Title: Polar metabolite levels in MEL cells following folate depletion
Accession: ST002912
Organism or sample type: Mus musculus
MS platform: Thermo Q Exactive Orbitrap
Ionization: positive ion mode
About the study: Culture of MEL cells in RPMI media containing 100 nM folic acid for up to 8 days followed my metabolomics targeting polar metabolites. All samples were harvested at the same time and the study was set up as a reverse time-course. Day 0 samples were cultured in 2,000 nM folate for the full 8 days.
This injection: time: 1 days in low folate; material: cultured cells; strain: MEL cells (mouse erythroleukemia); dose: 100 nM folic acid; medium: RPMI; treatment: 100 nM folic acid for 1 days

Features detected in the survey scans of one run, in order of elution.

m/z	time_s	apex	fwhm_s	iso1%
314.196	297	5.7e4	6	-
277.179	297	5.7e4	3	-
254.124	299	6.8e5	18	15
140.082	299	4.7e5	6	-
112.087	299	4.6e5	6	-
125.071	299	4.2e5	33	-
137.082	299	4.1e5	6	-
122.071	299	3.4e5	7	-
125.082	299	2.9e5	14	-
136.087	299	2.8e5	4	-
154.097	299	2.7e5	4	-
179.092	299	2.3e5	6	-
163.098	299	2.0e5	4	-
166.097	299	1.7e5	26	-
126.066	299	1.7e5	12	-
145.097	299	1.7e5	6	-
156.077	299	1.4e5	14	-
127.087	299	1.1e5	12	-
204.087	299	1.1e5	128	-
166.094	299	1.1e5	6	-
195.088	299	9.5e4	6	-
283.190	299	6.9e4	19	-
169.133	299	6.8e4	12	-
772.583	299	6.7e4	15	-
189.087	299	6.7e4	9	-
274.165	299	5.6e4	4	-
335.192	299	1.3e5	61	-
270.119	300	2.9e5	21	-
176.107	300	2.1e5	6	-
297.058	300	2.0e5	271	-
364.136	300	1.1e5	163	-
202.035	300	9.6e4	49	-
254.175	300	8.9e4	38	-
284.331	300	7.0e4	20	-
282.221	300	5.6e4	6	-
260.185	301	5.9e4	25	-
184.097	301	5.7e4	6	-
808.583	303	7.3e4	25	-
253.117	304	4.7e5	19	-
163.133	304	9.1e4	151	-
157.170	304	9.1e4	31	-
156.138	304	7.5e4	36	-
73.076	306	3.3e5	13	-
112.087	306	3.3e5	15	-
98.071	306	2.3e5	6	-
122.071	306	2.2e5	16	-
269.135	306	1.5e5	23	-
101.071	306	1.4e5	7	-
152.082	306	1.0e5	7	-
247.166	306	1.0e5	39	-
234.144	306	7.8e4	9	-
203.183	306	5.9e4	12	-
234.077	307	3.3e5	231	-
384.403	307	2.1e5	33	-
183.149	307	1.5e5	148	-
212.149	307	1.4e5	20	-
155.056	307	1.1e5	16	-
141.066	307	7.9e4	23	-
172.097	307	7.5e4	39	-
238.180	307	5.7e4	12	-
140.082	309	2.6e5	15	-
189.073	309	1.3e5	19	-
172.152	309	6.5e4	29	-
201.087	312	5.9e4	13	-
123.040	312	5.7e4	9	-
139.098	313	7.6e5	19	-
163.098	313	1.4e5	15	-
83.060	313	1.2e5	58	-
330.059	313	1.0e5	28	-
155.081	313	9.5e4	26	-
227.103	313	7.4e4	33	-
358.222	313	6.7e4	7	-
170.117	313	6.5e4	23	-
358.124	313	6.8e4	17	-
455.188	315	3.0e5	13	24
188.092	315	1.9e5	52	-
234.144	315	7.3e4	10	-
159.168	315	6.4e4	22	-
229.101	316	1.1e5	22	-
187.120	317	2.1e5	15	-
127.123	317	1.1e5	20	-
137.046	319	6.4e5	19	-
120.102	319	1.4e5	15	-
182.104	319	7.1e4	17	-
155.107	320	1.0e5	135	-
250.080	320	9.0e4	12	-
205.086	320	7.6e4	28	-
200.128	320	6.5e4	28	-
420.125	320	6.3e4	22	-
126.128	320	6.2e4	9	-
78.956	320	6.1e4	10	-
189.087	320	6.0e4	20	-
179.067	322	8.1e4	16	-
127.061	322	5.6e4	12	-
145.985	323	5.7e4	22	-
173.092	325	3.3e5	19	-
132.096	325	1.4e5	7	-
290.123	325	9.2e4	6	-
139.113	325	9.0e4	7	-
164.044	325	6.9e4	16	-
